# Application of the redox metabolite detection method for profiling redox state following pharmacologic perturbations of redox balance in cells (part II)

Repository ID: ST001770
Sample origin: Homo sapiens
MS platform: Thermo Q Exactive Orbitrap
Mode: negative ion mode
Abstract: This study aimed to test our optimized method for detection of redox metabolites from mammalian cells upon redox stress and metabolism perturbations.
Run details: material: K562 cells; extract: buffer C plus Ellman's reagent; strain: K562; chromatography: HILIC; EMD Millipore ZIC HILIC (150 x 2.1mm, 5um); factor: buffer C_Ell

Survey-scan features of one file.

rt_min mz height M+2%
8.47 550.060 7.5e4 -
8.47 350.078 7.1e4 -
8.47 390.915 6.5e4 -
8.47 412.905 6.0e4 -
8.51 144.007 1.0e6 -
8.51 258.982 8.6e5 76
8.51 229.977 5.5e5 -
8.51 182.988 4.6e5 -
8.51 124.988 3.6e5 -
8.51 546.958 2.9e5 -
8.51 216.994 2.9e5 -
8.51 226.982 2.3e5 -
8.51 194.059 2.0e5 -
8.51 196.986 1.9e5 -
8.51 343.089 1.2e5 -
8.51 403.094 1.1e5 -
8.51 561.971 1.1e5 -
8.51 246.047 1.1e5 -
8.51 246.011 1.1e5 -
8.51 222.992 1.0e5 -
8.51 226.975 9.8e4 -
8.51 358.126 8.9e4 -
8.51 397.964 7.3e4 -
8.51 283.987 7.0e4 -
8.53 395.969 5.0e5 -
8.53 246.057 4.2e5 -
8.53 268.801 9.0e4 -
8.55 244.023 9.7e5 -
8.55 94.925 9.2e5 -
8.55 88.004 6.9e5 -
8.55 144.870 6.0e5 -
8.55 146.867 5.2e5 -
8.55 130.889 5.0e5 -
8.55 247.004 4.1e5 -
8.55 321.049 3.8e5 -
8.55 134.046 3.6e5 -
8.55 246.020 3.6e5 -
8.55 72.943 2.9e5 -
8.55 90.028 2.5e5 -
8.55 160.025 2.2e5 -
8.55 145.006 2.2e5 -
8.55 229.006 2.0e5 -
8.55 239.077 1.8e5 -
8.55 328.169 1.5e5 -
8.55 127.999 1.3e5 -
8.55 307.989 1.3e5 -
8.55 242.007 1.2e5 -
8.55 304.016 1.2e5 -
8.55 319.006 1.1e5 -
8.55 270.798 9.9e4 -
8.55 344.110 8.1e4 -
8.55 436.949 7.0e4 -
8.56 228.009 9.7e5 -
8.58 182.010 6.4e5 -
8.58 105.019 5.9e5 -
8.58 130.015 5.3e5 -
8.58 170.833 3.9e5 -
8.58 174.041 3.2e5 -
8.58 70.946 2.6e5 -
8.58 207.034 2.4e5 -
8.58 227.104 1.9e5 -
8.58 233.044 1.5e5 -
8.58 261.062 1.4e5 -
8.58 223.997 1.2e5 -
8.58 547.088 9.6e4 -
8.58 154.999 9.5e4 -
8.60 286.003 3.1e5 -
8.62 215.044 1.1e6 -
8.62 209.989 5.9e5 -
8.62 230.998 4.9e5 -
8.62 213.982 3.6e5 -
8.62 112.012 2.7e5 -
8.62 214.949 2.5e5 -
8.62 248.054 1.9e5 -
8.62 270.946 1.5e5 -
8.62 181.992 1.2e5 -
8.62 277.033 1.1e5 -
8.62 229.012 1.1e5 -
8.62 310.104 1.0e5 -
8.62 563.950 1.0e5 -
8.62 256.237 8.8e4 -
8.62 292.092 8.6e4 -
8.62 293.010 7.4e4 -
8.62 277.145 7.1e4 -
8.65 139.985 8.4e5 -
8.65 217.039 6.1e5 -
8.65 132.868 2.1e5 -
8.65 226.981 1.9e5 -
8.65 84.009 1.9e5 -
8.65 323.063 1.6e5 -
8.65 547.169 1.5e5 -
8.65 339.201 1.5e5 -
8.65 378.086 1.2e5 -
8.65 86.033 1.2e5 -
8.65 230.004 1.1e5 -
8.65 226.978 1.1e5 -
8.65 272.944 1.0e5 -
8.65 347.076 1.0e5 -
8.65 265.148 9.6e4 -
8.65 72.009 9.1e4 -
8.65 300.040 8.9e4 -
8.65 546.173 8.3e4 -
8.65 390.915 7.5e4 -
8.65 567.001 7.4e4 -
8.65 362.993 6.9e4 -
8.65 223.028 6.6e4 -
8.65 559.134 6.3e4 -
8.65 641.717 5.9e4 -
8.65 227.951 5.9e4 -
8.65 382.035 5.8e4 -
8.65 267.072 5.8e4 -
8.65 373.063 5.6e4 -
8.67 309.102 4.1e5 -
8.67 439.149 4.1e5 -
8.67 394.081 3.5e5 -
8.67 565.203 6.5e4 -
8.69 197.808 6.0e5 -
8.69 195.811 5.1e5 -
8.69 257.982 3.5e5 -
8.69 199.805 3.3e5 -
8.69 397.080 3.0e5 -
8.69 305.052 2.9e5 -
8.69 355.052 2.9e5 -
8.69 74.025 2.8e5 -
8.69 129.056 2.3e5 -
8.69 350.032 2.0e5 -
8.69 351.075 2.0e5 -
8.69 227.202 1.8e5 -
8.69 574.095 1.5e5 -
8.69 327.058 1.4e5 -
8.69 448.123 1.3e5 -
8.69 483.098 1.3e5 -
8.69 352.029 1.2e5 -
8.69 371.020 9.9e4 -
8.69 277.057 9.1e4 -
8.69 310.079 8.7e4 -
8.69 297.153 8.4e4 -
8.69 353.037 8.2e4 -
8.69 239.963 8.2e4 -
8.69 354.074 8.0e4 -
8.69 612.173 7.8e4 -
8.69 607.135 7.3e4 -
8.69 256.050 7.2e4 -
8.69 428.216 7.1e4 -
8.69 398.058 6.7e4 -
8.69 332.058 6.7e4 -
8.69 319.031 5.9e4 -
8.69 539.059 5.8e4 -
8.69 221.082 5.7e4 -
8.71 549.175 1.4e5 -
8.71 481.101 1.1e5 -
8.71 355.068 5.8e4 -
8.71 231.051 5.6e4 -
8.72 228.064 3.8e5 -
8.72 194.049 2.0e5 -
8.72 665.123 1.6e5 -
8.72 123.061 1.6e5 -
8.72 335.017 1.5e5 -
8.72 588.176 1.4e5 -
8.72 423.142 9.7e4 -
8.72 393.084 9.4e4 -
8.72 324.083 7.7e4 -
8.72 322.083 7.6e4 -
8.72 364.119 7.0e4 -
8.72 175.073 6.5e4 -
8.72 245.114 6.3e4 -
8.72 250.145 6.3e4 -
8.74 554.213 4.7e5 30
8.74 680.249 1.4e5 47
8.76 288.120 8.0e5 -
8.76 166.039 6.7e5 -
8.76 226.049 4.6e5 -
8.76 316.117 2.9e5 -
8.76 298.115 2.6e5 -
8.76 168.036 2.1e5 -
8.76 297.109 2.1e5 -
8.76 135.971 1.7e5 -
8.76 81.046 1.7e5 -
8.76 152.996 1.6e5 -
8.76 78.959 1.5e5 -
8.76 411.166 1.4e5 -
8.76 93.035 1.4e5 -
8.76 249.109 1.4e5 -
8.76 331.555 1.1e5 -
8.76 230.020 9.7e4 -
8.76 428.110 9.7e4 -
8.76 386.123 8.0e4 -
8.76 241.072 7.7e4 -
8.76 447.139 6.8e4 -
8.76 430.113 6.8e4 -
8.76 418.149 6.6e4 -
8.76 299.106 6.5e4 -
8.76 551.173 6.5e4 -
8.76 492.869 6.3e4 -
8.76 235.046 5.6e4 -
8.78 328.117 7.6e5 -
8.78 346.128 1.4e5 -
8.78 302.101 1.2e5 -
8.78 295.885 1.0e5 -
8.78 346.090 8.8e4 -
